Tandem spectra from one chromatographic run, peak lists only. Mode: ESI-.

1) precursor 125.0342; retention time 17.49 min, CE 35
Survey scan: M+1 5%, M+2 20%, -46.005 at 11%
125.0346, 100;
84.0015, 20;
65.9970, 26

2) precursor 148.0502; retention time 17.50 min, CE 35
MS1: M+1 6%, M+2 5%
122.0346, 100;
121.0510, 72;
106.0397, 93;
87.9234, 54

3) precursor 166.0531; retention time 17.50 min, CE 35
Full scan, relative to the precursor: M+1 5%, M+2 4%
166.0531, 100;
80.9637, 4;
79.9559, 39

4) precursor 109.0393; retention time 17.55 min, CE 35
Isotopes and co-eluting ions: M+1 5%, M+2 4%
83.0125, 42;
68.0128, 100;
60.9554, 33;
58.0284, 44

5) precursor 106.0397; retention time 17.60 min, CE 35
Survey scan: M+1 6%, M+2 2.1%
106.0396, 100;
79.0285, 1;
65.0130, 13;
64.0178, 8

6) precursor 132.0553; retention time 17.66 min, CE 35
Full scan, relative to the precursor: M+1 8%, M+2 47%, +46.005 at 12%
115.9194, 100;
115.0023, 20;
106.0395, 34;
91.0289, 21;
91.0184, 12;
72.9920, 11;
68.9944, 11;
65.0131, 25;
59.0766, 10

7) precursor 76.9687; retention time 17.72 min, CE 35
76.9686, 100;
59.9838, 1;
59.9658, 1;
58.9705, 3

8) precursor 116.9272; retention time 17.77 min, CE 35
116.9271, 100;
99.9244, 22;
73.0282, 3

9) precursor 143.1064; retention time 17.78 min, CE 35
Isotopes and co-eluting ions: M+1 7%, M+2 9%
143.1064, 100;
122.9048, 4;
99.0437, 6

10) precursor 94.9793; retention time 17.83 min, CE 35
94.9793, 58;
76.9686, 100

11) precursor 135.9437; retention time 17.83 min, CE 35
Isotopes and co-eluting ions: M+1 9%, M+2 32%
135.9437, 58;
109.9406, 100

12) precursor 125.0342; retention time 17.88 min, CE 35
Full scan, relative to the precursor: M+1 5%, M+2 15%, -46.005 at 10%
125.0342, 100;
79.9559, 18;
67.0287, 22;
63.0877, 17;
61.9536, 14

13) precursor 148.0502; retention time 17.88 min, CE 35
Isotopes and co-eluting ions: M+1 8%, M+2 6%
122.0339, 44;
107.0432, 37;
106.0395, 100;
79.8848, 38;
52.9763, 30

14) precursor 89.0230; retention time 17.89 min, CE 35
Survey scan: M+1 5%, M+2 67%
89.0229, 100;
77.0620, 4

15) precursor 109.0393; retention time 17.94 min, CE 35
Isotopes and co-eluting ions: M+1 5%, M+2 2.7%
104.1855, 33;
73.8274, 32;
70.5852, 36;
68.0128, 100;
54.9841, 29

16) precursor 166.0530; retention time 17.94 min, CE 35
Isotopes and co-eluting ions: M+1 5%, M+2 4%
166.0531, 100;
80.9637, 3;
79.9559, 38

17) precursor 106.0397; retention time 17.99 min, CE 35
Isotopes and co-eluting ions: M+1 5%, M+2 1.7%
106.0396, 100;
95.9240, 1;
78.0197, 1;
65.0131, 16;
64.0179, 10;
51.0378, 1

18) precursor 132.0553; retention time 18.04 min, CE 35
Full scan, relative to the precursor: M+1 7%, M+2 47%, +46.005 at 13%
115.9192, 100;
115.0021, 23;
106.0397, 46;
91.0288, 34;
82.0400, 18;
71.0124, 13;
67.0286, 14;
65.0130, 25;
60.0801, 11

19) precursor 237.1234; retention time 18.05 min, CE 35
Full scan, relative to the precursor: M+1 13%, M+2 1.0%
237.1238, 100;
217.2217, 3;
193.1336, 17

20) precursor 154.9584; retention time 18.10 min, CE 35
154.9583, 100;
136.9475, 1;
76.9687, 1

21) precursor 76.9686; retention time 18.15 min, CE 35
76.9686, 100;
59.9839, 1;
59.9658, 1;
58.9705, 3

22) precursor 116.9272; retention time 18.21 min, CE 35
116.9271, 100;
99.9244, 22;
73.0281, 2

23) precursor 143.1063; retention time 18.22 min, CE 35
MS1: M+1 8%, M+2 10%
143.1062, 100;
99.0437, 10;
74.8904, 3

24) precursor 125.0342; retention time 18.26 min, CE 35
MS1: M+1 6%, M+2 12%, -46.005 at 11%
125.0344, 100;
68.0129, 16;
67.0289, 38;
65.9969, 22;
59.9396, 12

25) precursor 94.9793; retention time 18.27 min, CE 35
94.9793, 53;
76.9686, 100

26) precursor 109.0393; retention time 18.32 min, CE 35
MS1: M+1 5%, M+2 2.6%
95.2190, 26;
86.0511, 27;
84.2793, 28;
68.0127, 100;
66.5609, 27

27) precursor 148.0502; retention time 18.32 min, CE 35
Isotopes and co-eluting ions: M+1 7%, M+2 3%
143.2546, 45;
119.4653, 46;
115.6176, 41;
106.0397, 100;
80.6442, 39;
79.2039, 43

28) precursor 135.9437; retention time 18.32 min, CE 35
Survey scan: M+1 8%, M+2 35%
135.9437, 62;
109.9406, 100

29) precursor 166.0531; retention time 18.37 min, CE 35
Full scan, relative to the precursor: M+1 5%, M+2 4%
166.0530, 100;
80.9637, 4;
79.9559, 37

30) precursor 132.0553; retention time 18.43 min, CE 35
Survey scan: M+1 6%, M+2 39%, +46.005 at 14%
115.9194, 100;
115.0021, 42;
106.0396, 51;
105.0450, 30;
92.0320, 21;
92.0238, 20;
91.0288, 58;
67.0873, 18;
67.0290, 18;
65.0131, 45

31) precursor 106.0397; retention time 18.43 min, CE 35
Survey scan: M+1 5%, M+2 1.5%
106.0397, 100;
87.7038, 1;
65.0131, 15;
64.0179, 9

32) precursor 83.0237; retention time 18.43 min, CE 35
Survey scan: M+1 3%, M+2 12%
83.0237, 100;
65.0131, 2;
62.0869, 1

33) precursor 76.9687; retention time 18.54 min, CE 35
76.9686, 100;
59.9839, 1;
59.9658, 1;
58.9705, 3

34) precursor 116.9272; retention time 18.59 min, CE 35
116.9271, 100;
99.9244, 23;
73.0281, 3

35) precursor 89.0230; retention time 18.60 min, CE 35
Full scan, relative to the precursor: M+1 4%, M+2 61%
89.0229, 100;
63.0907, 7

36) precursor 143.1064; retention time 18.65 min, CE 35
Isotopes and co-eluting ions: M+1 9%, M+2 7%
143.1064, 100;
99.0439, 7;
78.9986, 5

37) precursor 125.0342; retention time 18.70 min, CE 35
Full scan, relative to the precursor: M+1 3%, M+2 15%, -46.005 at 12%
125.0342, 100;
120.8721, 13;
117.0530, 13;
89.9619, 13;
69.0332, 17;
67.0288, 27;
65.9972, 17

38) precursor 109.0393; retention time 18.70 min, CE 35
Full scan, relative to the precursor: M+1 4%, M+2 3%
101.4056, 53;
97.3721, 51;
83.0490, 99;
71.4497, 47;
68.0127, 100;
58.2519, 42

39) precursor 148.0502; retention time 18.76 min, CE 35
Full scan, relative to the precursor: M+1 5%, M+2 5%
132.1380, 70;
121.0282, 100;
106.0396, 80;
67.0207, 66

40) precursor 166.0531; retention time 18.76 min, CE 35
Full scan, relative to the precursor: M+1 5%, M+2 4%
166.0531, 100;
80.9637, 3;
79.9559, 39

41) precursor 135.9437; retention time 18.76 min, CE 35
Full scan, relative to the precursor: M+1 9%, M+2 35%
135.9437, 74;
109.9406, 100;
109.0393, 6;
106.0398, 6;
96.0316, 6

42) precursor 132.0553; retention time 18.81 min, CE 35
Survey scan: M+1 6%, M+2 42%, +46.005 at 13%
115.9190, 100;
115.0024, 44;
106.0397, 58;
91.0288, 51;
71.0122, 22;
65.0131, 33

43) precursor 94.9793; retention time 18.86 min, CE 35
94.9793, 56;
76.9686, 100

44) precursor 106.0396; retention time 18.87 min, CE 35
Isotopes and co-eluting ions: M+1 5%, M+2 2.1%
106.0396, 100;
93.9531, 1;
79.0286, 1;
75.0166, 1;
65.0131, 13;
64.0179, 9

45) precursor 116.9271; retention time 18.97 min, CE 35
116.9271, 100;
99.9244, 22;
73.0281, 3

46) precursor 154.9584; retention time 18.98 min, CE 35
154.9584, 100;
136.9480, 3;
128.9422, 1;
76.9686, 1

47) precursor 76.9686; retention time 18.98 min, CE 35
76.9686, 100;
59.9839, 1;
59.9658, 1;
58.9705, 4

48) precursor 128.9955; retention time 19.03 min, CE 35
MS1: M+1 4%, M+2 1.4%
128.9956, 100;
85.0282, 7;
68.9943, 70;
58.9925, 83

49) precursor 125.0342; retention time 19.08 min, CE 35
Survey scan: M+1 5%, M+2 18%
125.0343, 100;
97.0395, 21;
95.0233, 16;
67.0287, 41;
65.9974, 20

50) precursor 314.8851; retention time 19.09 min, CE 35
314.8841, 100;
296.8743, 94;
274.8929, 10;
91.1851, 4

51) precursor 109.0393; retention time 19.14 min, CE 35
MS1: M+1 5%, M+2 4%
104.3042, 25;
68.0127, 100;
60.3219, 18;
60.2583, 16;
59.7945, 17;
58.1266, 18;
56.9789, 19;
53.1079, 19;
52.0051, 16;
51.5569, 18

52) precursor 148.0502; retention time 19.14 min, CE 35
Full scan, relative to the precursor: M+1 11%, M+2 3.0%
135.1290, 53;
122.0344, 100;
121.0275, 53;
106.0397, 73;
67.9379, 47;
65.9973, 77;
53.0201, 37;
52.9167, 42

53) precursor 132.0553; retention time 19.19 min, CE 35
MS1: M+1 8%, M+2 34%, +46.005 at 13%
118.8869, 19;
115.9194, 100;
115.0021, 31;
106.0397, 71;
92.0321, 28;
92.0242, 36;
91.0289, 54;
82.0398, 21;
68.0238, 18;
65.0130, 37

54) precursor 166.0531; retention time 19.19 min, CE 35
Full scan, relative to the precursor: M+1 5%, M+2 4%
166.0531, 100;
80.9637, 3;
79.9559, 39

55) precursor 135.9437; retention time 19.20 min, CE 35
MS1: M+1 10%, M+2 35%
135.9436, 75;
109.9406, 100;
109.0395, 4;
106.0395, 5;
96.0315, 6

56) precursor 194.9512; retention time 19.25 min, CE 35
194.9501, 44;
177.9020, 6;
176.9412, 5;
176.9270, 7;
176.8941, 100;
154.9587, 23;
116.9268, 13

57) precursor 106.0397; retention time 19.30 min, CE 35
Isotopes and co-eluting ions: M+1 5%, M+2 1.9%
106.0396, 100;
79.0289, 1;
71.0250, 1;
65.0131, 14;
64.0179, 9

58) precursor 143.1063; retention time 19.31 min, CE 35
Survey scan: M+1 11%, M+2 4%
143.1063, 100;
116.0237, 5;
101.0707, 5;
99.0437, 10;
97.0644, 4;
94.0827, 4;
91.9959, 3;
73.0280, 6;
51.0639, 3

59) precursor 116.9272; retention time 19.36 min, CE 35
116.9271, 100;
99.9244, 22;
73.0280, 3;
60.9916, 1

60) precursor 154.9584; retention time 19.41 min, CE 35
154.9584, 100;
136.9475, 2;
98.8857, 1;
76.9686, 1;
76.9643, 1

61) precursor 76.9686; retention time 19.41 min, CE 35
76.9686, 100;
59.9840, 1;
59.9658, 1;
58.9706, 4

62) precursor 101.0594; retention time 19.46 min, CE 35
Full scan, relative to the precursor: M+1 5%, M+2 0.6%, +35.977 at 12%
101.0594, 100;
86.1018, 1;
60.9917, 2;
56.9943, 5

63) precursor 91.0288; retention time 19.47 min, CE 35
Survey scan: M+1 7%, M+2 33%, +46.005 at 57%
91.0288, 100;
75.9608, 11;
74.9894, 56;
64.0177, 5

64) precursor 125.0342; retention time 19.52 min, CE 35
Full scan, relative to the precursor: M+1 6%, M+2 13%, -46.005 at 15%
125.0343, 100;
94.0047, 11;
67.0287, 36;
65.9971, 38

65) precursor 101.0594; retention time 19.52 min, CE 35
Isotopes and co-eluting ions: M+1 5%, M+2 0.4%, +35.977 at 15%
99.3681, 78;
91.1856, 100;
84.5868, 78;
77.7773, 78;
73.5309, 63;
65.8615, 90;
62.2418, 88;
50.3489, 79

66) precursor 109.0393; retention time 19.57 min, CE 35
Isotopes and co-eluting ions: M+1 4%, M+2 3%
83.0490, 17;
69.5684, 15;
69.2497, 14;
68.0127, 100;
63.8087, 14;
50.5663, 12

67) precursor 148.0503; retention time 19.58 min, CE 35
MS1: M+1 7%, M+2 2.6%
122.0344, 82;
122.0236, 68;
121.0395, 50;
121.0282, 49;
106.0394, 100;
81.0446, 54;
65.0130, 69

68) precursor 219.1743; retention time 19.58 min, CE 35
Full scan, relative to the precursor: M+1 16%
219.1745, 100;
58.0712, 1

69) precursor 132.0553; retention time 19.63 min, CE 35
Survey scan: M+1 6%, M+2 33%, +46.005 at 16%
115.9192, 86;
115.0021, 37;
106.0395, 86;
92.0322, 33;
92.0130, 30;
91.0287, 100;
82.0397, 35;
71.0124, 28;
66.0289, 26;
65.0130, 64

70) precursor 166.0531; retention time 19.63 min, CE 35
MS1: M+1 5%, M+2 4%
166.0531, 100;
80.9638, 3;
79.9559, 37

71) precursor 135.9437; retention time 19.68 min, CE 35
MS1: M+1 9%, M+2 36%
135.9436, 65;
109.9406, 100;
109.0393, 4;
96.0316, 6;
95.0238, 5

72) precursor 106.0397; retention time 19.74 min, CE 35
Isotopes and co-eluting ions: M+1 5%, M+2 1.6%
106.0397, 100;
71.0099, 1;
65.0131, 15;
64.0179, 8;
53.9703, 1;
50.9727, 1

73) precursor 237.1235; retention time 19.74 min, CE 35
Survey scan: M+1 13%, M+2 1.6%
237.1237, 100;
229.1947, 2;
193.1333, 14;
176.8965, 2;
81.9638, 2

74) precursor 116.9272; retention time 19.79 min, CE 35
116.9271, 100;
99.9244, 22;
73.0281, 3

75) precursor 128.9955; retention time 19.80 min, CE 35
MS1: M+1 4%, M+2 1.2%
128.9956, 100;
109.9579, 4;
85.0646, 4;
85.0280, 9;
68.9943, 71;
58.9925, 88

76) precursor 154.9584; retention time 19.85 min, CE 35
154.9583, 100;
143.1585, 1;
136.9893, 1;
136.9477, 2

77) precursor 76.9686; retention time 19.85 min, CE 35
76.9686, 100;
59.9839, 2;
59.9658, 1;
58.9705, 4

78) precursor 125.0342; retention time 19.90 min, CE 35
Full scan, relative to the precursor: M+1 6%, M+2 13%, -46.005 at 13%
125.0343, 100;
101.0353, 10;
97.0390, 12;
87.9896, 12;
84.0077, 14;
81.0443, 15;
67.0288, 39;
65.9972, 14

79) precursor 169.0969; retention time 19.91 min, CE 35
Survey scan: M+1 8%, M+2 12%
169.0970, 100;
140.0703, 4;
125.0954, 4;
123.8847, 3;
111.0455, 4;
71.0123, 4

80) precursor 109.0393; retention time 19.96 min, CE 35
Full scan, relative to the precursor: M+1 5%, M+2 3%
83.0490, 21;
83.0128, 15;
72.0577, 13;
68.0127, 100;
59.0046, 13

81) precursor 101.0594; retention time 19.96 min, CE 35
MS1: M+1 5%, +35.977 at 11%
101.0594, 100;
64.0027, 1;
60.9917, 4;
56.9944, 5

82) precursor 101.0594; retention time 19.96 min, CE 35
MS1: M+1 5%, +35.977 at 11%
96.3750, 81;
94.1039, 88;
74.0583, 100;
67.7890, 89

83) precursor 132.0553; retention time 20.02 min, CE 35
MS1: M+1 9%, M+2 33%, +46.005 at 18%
115.9195, 71;
115.0025, 39;
106.0396, 100;
105.0446, 37;
91.0287, 78;
82.0398, 28;
68.9946, 28;
65.9970, 19;
65.9335, 19;
65.0130, 37

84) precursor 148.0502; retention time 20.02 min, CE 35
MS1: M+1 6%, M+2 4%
122.0347, 71;
121.0275, 27;
107.0238, 33;
106.0396, 100;
75.0546, 26;
65.9970, 25;
56.8977, 20;
50.0221, 19

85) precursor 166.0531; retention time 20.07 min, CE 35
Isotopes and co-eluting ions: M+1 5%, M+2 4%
166.0531, 100;
80.9638, 2;
79.9559, 38

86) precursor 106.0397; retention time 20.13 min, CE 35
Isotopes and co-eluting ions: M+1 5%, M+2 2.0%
106.0396, 100;
87.9238, 1;
79.0288, 1;
65.0131, 15;
64.0178, 10

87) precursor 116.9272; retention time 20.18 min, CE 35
116.9272, 100;
99.9244, 23;
90.0083, 1;
73.0282, 4

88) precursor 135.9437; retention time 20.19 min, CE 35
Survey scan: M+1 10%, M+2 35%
135.9436, 62;
118.0396, 4;
109.9406, 100;
109.0391, 7;
106.0396, 4;
96.0313, 7;
67.0286, 6

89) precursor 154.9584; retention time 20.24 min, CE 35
154.9583, 100;
136.9902, 1;
136.9478, 2;
76.9686, 1;
71.0126, 1;
70.9789, 1;
57.9973, 1

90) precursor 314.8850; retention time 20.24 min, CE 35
314.8841, 100;
296.8740, 100;
296.8410, 5;
274.8921, 13

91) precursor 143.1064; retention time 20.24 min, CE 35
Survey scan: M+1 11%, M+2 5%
143.1063, 100;
125.0593, 4;
99.0440, 10

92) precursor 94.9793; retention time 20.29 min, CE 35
94.9793, 54;
76.9686, 100

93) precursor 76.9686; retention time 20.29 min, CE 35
76.9686, 100;
59.9839, 2;
59.9659, 1;
58.9705, 4

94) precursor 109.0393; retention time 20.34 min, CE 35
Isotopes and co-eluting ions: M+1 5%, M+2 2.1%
83.0489, 23;
77.8509, 16;
68.0128, 100;
63.0420, 15

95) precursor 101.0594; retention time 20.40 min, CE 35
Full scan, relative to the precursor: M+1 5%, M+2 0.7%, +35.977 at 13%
101.0594, 100;
63.0619, 1;
62.0942, 1;
60.9917, 2;
56.9943, 5

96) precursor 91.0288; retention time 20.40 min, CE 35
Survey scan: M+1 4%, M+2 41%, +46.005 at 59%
91.0288, 100;
75.9609, 6;
74.9894, 52;
64.0179, 7

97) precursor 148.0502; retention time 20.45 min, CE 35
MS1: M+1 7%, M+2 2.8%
122.0346, 50;
107.0235, 46;
106.0397, 100;
76.9749, 32;
69.9565, 30

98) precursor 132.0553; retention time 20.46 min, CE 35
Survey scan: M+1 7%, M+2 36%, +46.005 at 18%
115.9193, 100;
115.0020, 45;
106.0397, 86;
92.0240, 25;
91.0288, 74;
65.0131, 81

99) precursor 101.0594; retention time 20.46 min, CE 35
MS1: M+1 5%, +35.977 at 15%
78.0267, 100;
65.6843, 90;
60.0086, 90;
54.1566, 79

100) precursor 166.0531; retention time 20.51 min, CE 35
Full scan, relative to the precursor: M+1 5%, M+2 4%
166.0531, 100;
80.9638, 3;
79.9559, 40

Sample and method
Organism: Mus musculus
MS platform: Thermo Q Exactive Orbitrap
This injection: genotype: wild type; method: HILIC, polarity switching, 13C-glucose tracing; material: placenta; chromatography: HILIC; SeQuant ZIC-HILIC (150 x 2.1mm,5um)
Title: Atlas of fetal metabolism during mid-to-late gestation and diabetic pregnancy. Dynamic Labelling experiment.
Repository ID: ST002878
